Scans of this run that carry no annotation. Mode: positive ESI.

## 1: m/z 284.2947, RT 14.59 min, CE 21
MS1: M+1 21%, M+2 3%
88.076 | 1%
284.295 | 100%

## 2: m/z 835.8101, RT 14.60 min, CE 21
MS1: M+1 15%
113.128 | 16%
172.169 | 23%
369.351 | 100%
370.355 | 66%
376.652 | 19%
491.344 | 19%
503.717 | 16%
528.004 | 17%
722.949 | 18%
748.495 | 17%

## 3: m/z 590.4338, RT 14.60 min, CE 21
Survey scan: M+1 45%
99.971 | 10%
102.128 | 100%
116.093 | 14%
446.761 | 12%
590.430 | 31%

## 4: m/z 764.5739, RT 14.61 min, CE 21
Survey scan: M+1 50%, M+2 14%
102.128 | 100%
764.574 | 36%

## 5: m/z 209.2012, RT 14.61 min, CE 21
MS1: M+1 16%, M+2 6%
149.023 | 5%
167.034 | 1%
209.201 | 100%

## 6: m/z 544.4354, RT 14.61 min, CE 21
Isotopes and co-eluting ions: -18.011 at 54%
57.910 | 86%
153.904 | 94%
158.964 | 100%
183.075 | 86%
209.820 | 76%
227.083 | 85%
410.823 | 80%
417.971 | 75%
525.086 | 71%

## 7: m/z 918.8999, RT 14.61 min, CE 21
95.931 | 44%
102.128 | 100%
113.898 | 41%
116.869 | 49%
245.996 | 43%
434.147 | 43%

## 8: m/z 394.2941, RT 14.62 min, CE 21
71.086 | 53%
150.027 | 82%
151.028 | 59%
209.117 | 100%

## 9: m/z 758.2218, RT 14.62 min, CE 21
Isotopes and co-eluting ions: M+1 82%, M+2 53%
80.023 | 3%
131.882 | 3%
142.030 | 3%
149.045 | 7%
167.055 | 4%
173.171 | 3%
203.086 | 13%
221.085 | 6%
223.063 | 3%
225.042 | 4%
239.095 | 6%
260.716 | 3%
264.162 | 3%
281.050 | 14%
299.062 | 32%
341.018 | 5%
355.071 | 9%
355.128 | 3%
359.028 | 11%
377.953 | 3%
415.036 | 18%
429.090 | 14%
503.108 | 11%
556.241 | 3%
668.764 | 3%
758.221 | 100%

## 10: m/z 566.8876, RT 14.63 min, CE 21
65.050 | 20%
100.096 | 18%
158.964 | 100%
177.125 | 20%
281.296 | 23%
282.280 | 33%
282.299 | 44%
283.283 | 47%
299.305 | 47%
300.309 | 25%
310.309 | 43%
311.314 | 43%
326.906 | 23%
327.338 | 33%
328.341 | 51%
377.949 | 18%
394.927 | 22%
430.914 | 44%

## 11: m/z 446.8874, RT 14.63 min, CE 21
61.073 | 28%
123.036 | 29%
143.821 | 33%
149.023 | 36%
151.130 | 26%
174.938 | 100%
182.914 | 25%
249.809 | 25%
271.001 | 27%
273.121 | 26%
342.883 | 28%
353.866 | 26%
423.239 | 27%

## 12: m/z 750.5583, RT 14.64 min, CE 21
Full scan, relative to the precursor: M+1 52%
88.112 | 100%
750.558 | 59%

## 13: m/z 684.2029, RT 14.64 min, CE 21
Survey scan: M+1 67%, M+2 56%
73.047 | 7%
149.045 | 6%
192.227 | 4%
221.084 | 10%
225.043 | 6%
231.228 | 4%
239.094 | 7%
262.007 | 4%
281.050 | 6%
300.875 | 4%
314.196 | 4%
341.018 | 18%
355.070 | 30%
359.028 | 33%
414.921 | 4%
429.089 | 48%
526.370 | 5%
684.203 | 100%

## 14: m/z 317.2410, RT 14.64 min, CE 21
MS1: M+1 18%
102.128 | 100%
182.778 | 15%
289.216 | 14%
312.045 | 14%

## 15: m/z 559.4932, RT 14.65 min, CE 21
64.978 | 40%
95.948 | 35%
128.852 | 37%
177.201 | 38%
178.911 | 50%
183.794 | 36%
189.100 | 37%
285.944 | 40%
517.447 | 100%

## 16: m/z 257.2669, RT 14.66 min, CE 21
67.026 | 1%
103.943 | 1%
189.816 | 1%
195.013 | 3%
196.006 | 1%
257.267 | 100%

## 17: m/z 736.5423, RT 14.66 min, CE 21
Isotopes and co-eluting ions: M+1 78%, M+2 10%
93.977 | 3%
411.272 | 3%
424.877 | 3%
495.264 | 6%
495.831 | 3%
523.015 | 3%
551.330 | 9%
607.392 | 15%
663.454 | 11%
736.542 | 100%

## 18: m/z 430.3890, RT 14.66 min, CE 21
60.081 | 11%
64.977 | 11%
98.984 | 7%
158.964 | 100%
208.954 | 4%
223.052 | 4%
404.668 | 4%
430.387 | 8%

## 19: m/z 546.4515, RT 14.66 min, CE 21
63.012 | 48%
87.035 | 47%
94.856 | 46%
106.942 | 51%
111.016 | 39%
122.061 | 40%
156.138 | 100%
158.167 | 40%

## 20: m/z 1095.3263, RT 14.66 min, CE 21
182.150 | 86%
190.146 | 78%
345.938 | 78%
407.983 | 87%
563.367 | 79%
644.140 | 92%
914.363 | 100%

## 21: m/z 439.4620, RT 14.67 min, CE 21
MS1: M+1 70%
52.002 | 89%
56.919 | 87%
203.070 | 100%
217.095 | 90%

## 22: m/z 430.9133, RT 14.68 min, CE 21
60.081 | 11%
64.977 | 10%
98.984 | 7%
158.964 | 100%
430.913 | 15%

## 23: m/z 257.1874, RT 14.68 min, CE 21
79.938 | 1%
82.986 | 1%
188.177 | 1%
193.853 | 1%
195.012 | 3%
196.005 | 1%
223.045 | 1%
257.188 | 100%

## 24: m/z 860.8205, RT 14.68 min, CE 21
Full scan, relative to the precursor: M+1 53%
147.117 | 7%
166.056 | 8%
278.792 | 7%
297.215 | 7%
369.352 | 100%
410.494 | 8%
529.572 | 7%
587.255 | 8%
741.868 | 7%
830.562 | 8%
848.091 | 8%

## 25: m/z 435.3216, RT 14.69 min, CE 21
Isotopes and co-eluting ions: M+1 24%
98.079 | 29%
136.846 | 25%
421.821 | 24%
435.325 | 100%

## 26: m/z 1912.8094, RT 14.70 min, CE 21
164.293 | 84%
165.620 | 71%
171.340 | 91%
191.977 | 78%
213.113 | 82%
220.026 | 84%
245.245 | 75%
255.306 | 88%
259.111 | 78%
311.430 | 83%
331.651 | 73%
483.051 | 100%
772.205 | 84%
1143.778 | 74%

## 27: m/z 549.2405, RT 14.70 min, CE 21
166.115 | 55%
204.814 | 57%
284.114 | 54%
351.374 | 51%
391.940 | 64%
400.798 | 56%
408.157 | 55%
413.265 | 100%
414.300 | 56%

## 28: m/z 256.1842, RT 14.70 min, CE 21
88.076 | 1%
125.107 | 1%
194.009 | 4%
256.184 | 100%

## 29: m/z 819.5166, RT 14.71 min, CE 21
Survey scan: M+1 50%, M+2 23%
106.987 | 63%
132.028 | 49%
138.974 | 50%
147.072 | 48%
156.138 | 57%
156.174 | 100%
253.112 | 54%
429.240 | 77%
436.819 | 51%
438.977 | 51%
520.450 | 55%

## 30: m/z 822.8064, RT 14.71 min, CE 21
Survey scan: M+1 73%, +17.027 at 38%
153.925 | 31%
216.799 | 36%
309.974 | 37%
369.352 | 100%
398.801 | 32%
654.110 | 35%

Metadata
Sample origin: Homo sapiens; human cytomegalovirus
MS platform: Thermo Orbitrap Exploris 240
Method: positive mode, reversed phase C18
Material: cultured primary fibroblast cells
Time: 72 hours post infection
Strain: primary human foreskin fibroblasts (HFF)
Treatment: HCMV infection with vehicle (water)
Sample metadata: sample source: Primary human fibroblast cells (HFF)
Study: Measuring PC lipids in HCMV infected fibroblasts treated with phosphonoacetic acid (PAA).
